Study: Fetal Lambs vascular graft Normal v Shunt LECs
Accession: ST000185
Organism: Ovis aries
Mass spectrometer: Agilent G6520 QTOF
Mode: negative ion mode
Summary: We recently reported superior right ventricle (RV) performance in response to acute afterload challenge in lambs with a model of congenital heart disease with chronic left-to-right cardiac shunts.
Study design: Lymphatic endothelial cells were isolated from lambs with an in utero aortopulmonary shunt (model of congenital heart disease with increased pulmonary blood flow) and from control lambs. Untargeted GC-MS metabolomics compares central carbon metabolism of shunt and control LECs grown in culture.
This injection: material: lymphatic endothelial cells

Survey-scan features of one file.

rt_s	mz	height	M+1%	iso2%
377	146.987	1.4e4	-	-
377	141.021	1.2e4	-	-
378	979.890	3.2e5	21	-
378	805.888	2.8e4	19	-
378	221.018	7.4e3	-	-
382	981.892	1.2e4	-	-
385	119.042	2.2e4	-	-
385	705.912	6.8e3	-	-
385	240.962	5.8e3	-	-
387	879.912	5.0e3	-	-
394	281.236	8.0e3	-	-
395	212.835	6.4e3	-	-
399	145.065	4.1e4	-	-
399	255.224	5.0e3	-	-
400	128.041	1.6e5	-	-
402	498.593	6.0e3	-	-
403	798.320	1.0e4	-	-
403	912.222	6.6e3	-	-
406	970.170	7.9e3	-	-
406	616.488	7.2e3	-	-
406	622.477	7.2e3	-	-
406	738.375	6.8e3	25	-
406	852.278	6.7e3	-	-
407	270.786	4.2e4	-	-
407	210.840	1.2e4	-	-
407	208.841	9.0e3	-	-
407	324.743	8.5e3	-	-
407	968.175	6.7e3	53	-
407	1028.119	6.3e3	45	-
408	982.864	2.8e4	-	-
408	500.589	1.8e4	-	-
408	618.484	1.2e4	25	-
408	967.875	7.0e3	25	-
408	124.013	6.8e3	-	-
408	854.274	6.5e3	-	-
408	995.880	6.0e3	-	-
408	972.167	5.7e3	37	56
409	965.876	7.5e4	-	-
409	94.933	2.5e4	-	-
409	502.585	2.3e4	-	-
409	562.531	2.1e4	-	-
409	794.327	2.0e4	-	-
409	678.430	1.0e4	-	-
409	736.379	9.3e3	38	-
409	506.579	8.3e3	-	-
409	384.690	7.4e3	-	-
409	734.385	7.2e3	-	-
409	386.686	7.1e3	-	-
414	966.001	7.6e4	-	-
440	996.011	8.1e3	30	-
451	966.998	3.9e4	21	-
456	281.248	9.2e3	-	-
458	279.233	5.8e3	-	-
463	119.036	2.4e4	-	-
464	151.055	1.3e4	8	-
470	982.991	5.1e4	-	-
473	983.993	1.1e4	-	-
491	124.007	8.7e3	-	-
502	248.972	6.2e3	-	-
523	168.836	8.0e3	-	-
535	172.831	9.7e3	-	-
536	170.833	1.1e4	-	-
538	203.020	1.7e4	-	-
538	494.810	6.0e3	-	-
538	554.765	5.7e3	-	-
538	902.518	5.6e3	-	-
539	205.018	5.5e3	-	-
540	145.062	1.2e5	7	-
540	436.852	6.4e3	-	-
541	906.503	5.4e3	-	-
541	496.807	5.1e3	-	-
542	904.514	7.0e3	-	-
542	552.769	5.7e3	-	-
544	127.051	1.0e4	-	-
549	96.922	5.1e3	-	-
557	150.887	2.1e4	-	-
558	792.426	1.9e4	-	-
558	648.527	6.3e3	-	-
559	853.381	5.8e3	-	-
559	649.527	5.6e3	-	-
560	798.416	1.4e4	12	44
560	972.292	8.0e3	-	-
560	883.359	6.2e3	-	-
561	502.631	3.0e4	-	-
561	152.884	2.2e4	-	-
561	272.795	1.8e4	-	-
561	736.464	1.2e4	-	-
561	566.581	6.3e3	-	-
561	674.514	6.1e3	-	-
561	881.364	5.4e3	-	-
561	1000.275	5.0e3	-	-
562	794.422	2.6e4	-	-
562	328.756	1.8e4	-	-
562	676.508	1.3e4	45	-
562	386.714	9.5e3	-	-
562	856.375	5.8e3	-	-
562	766.441	5.6e3	-	-
563	970.296	1.1e4	49	-
563	734.469	9.3e3	53	-
563	912.337	9.0e3	53	-
